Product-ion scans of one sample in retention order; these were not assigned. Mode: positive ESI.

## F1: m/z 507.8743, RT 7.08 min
505.3405 100
502.3074 93
201.0135 83
99.1117 64
466.2505 64
208.0230 57
301.2090 57
221.1400 55
436.2364 52
465.1776 50
215.0873 48

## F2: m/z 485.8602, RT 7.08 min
217.1018 100
287.0104 94
95.0860 85
200.1018 85
289.1742 85
380.2096 85
381.4161 85
333.2010 82
177.1164 79
484.3440 76
446.3186 74
481.2373 74
232.7774 68
371.2030 68

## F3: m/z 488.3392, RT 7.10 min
488.3348 100
361.1889 23
199.0947 14
399.0937 10
467.7103 10
486.3974 10
240.1380 9
177.1078 9
249.0797 8
441.0956 8
481.2471 8
257.1720 8
363.2110 8
224.0976 7

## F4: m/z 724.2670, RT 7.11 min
683.2320 100
685.2314 38
684.2342 26
667.2053 16
359.0442 9
415.1124 9
686.2363 8
627.1664 6
669.1990 5
399.0922 5
721.3569 5
668.2075 5
361.0491 4
241.1991 4

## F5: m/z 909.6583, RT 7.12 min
286.1806 100
288.1963 68
909.6478 35
289.1982 23
287.1875 14
260.1716 5
742.4284 4
302.2497 3
316.2148 3
598.8932 3
254.9485 3
286.8312 3
539.3071 3
767.4718 2

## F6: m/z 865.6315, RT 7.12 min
865.6271 100
244.1749 9
394.0165 7
420.3023 7
229.1544 7
642.2669 7
277.0555 6
554.3762 5
684.2359 5
164.1303 5
393.2866 5
496.3041 5
495.3210 5
391.3514 5

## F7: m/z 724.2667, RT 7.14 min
683.2341 100
685.2305 41
684.2419 34
686.2355 18
667.2002 15
669.2030 9
417.1035 8
359.0471 8
415.1060 7
399.0818 6
627.1780 4
433.1284 4
493.1569 4
333.0315 3

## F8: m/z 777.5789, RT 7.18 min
777.5725 100
288.2027 9
726.7767 4
89.0564 3
467.1315 3
236.9876 3
147.1203 3
286.1686 3
226.9597 2
387.3895 2
118.0907 2
133.0844 2
406.3335 2
775.7402 2

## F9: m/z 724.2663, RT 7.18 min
683.2364 100
685.2384 55
684.2422 30
686.2325 14
667.1986 12
611.1378 10
627.1753 9
359.0522 8
701.2579 8
361.0436 8
399.0830 8
433.1111 8
670.1923 7
263.0831 7

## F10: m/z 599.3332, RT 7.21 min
260.1643 100
599.3250 77
261.1687 16
286.1784 3
378.2533 2
340.3466 2
258.1636 2
413.2999 2
312.3267 2

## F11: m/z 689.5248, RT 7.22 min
353.7401 100
372.2216 88
686.4362 76
403.8433 71
177.1157 69
216.9225 67
354.3278 57
446.8153 57
686.5698 52
272.2167 50
685.9520 45

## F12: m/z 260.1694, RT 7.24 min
260.1660 100
175.0646 37
188.0771 9
146.0651 7
186.0594 5
190.0773 5
159.0658 5
147.0727 5
189.0778 4
176.0600 4
160.0319 3
174.0532 3
92.0645 3
187.0576 3

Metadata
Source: Pseudomonas aeruginosa
Acquired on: microTOF LC
Extract: ethyl acetate/methanol
Genotype: transposon insertion mutant from library
Strain: PA14
Study: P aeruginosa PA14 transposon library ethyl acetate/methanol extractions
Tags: proteomics
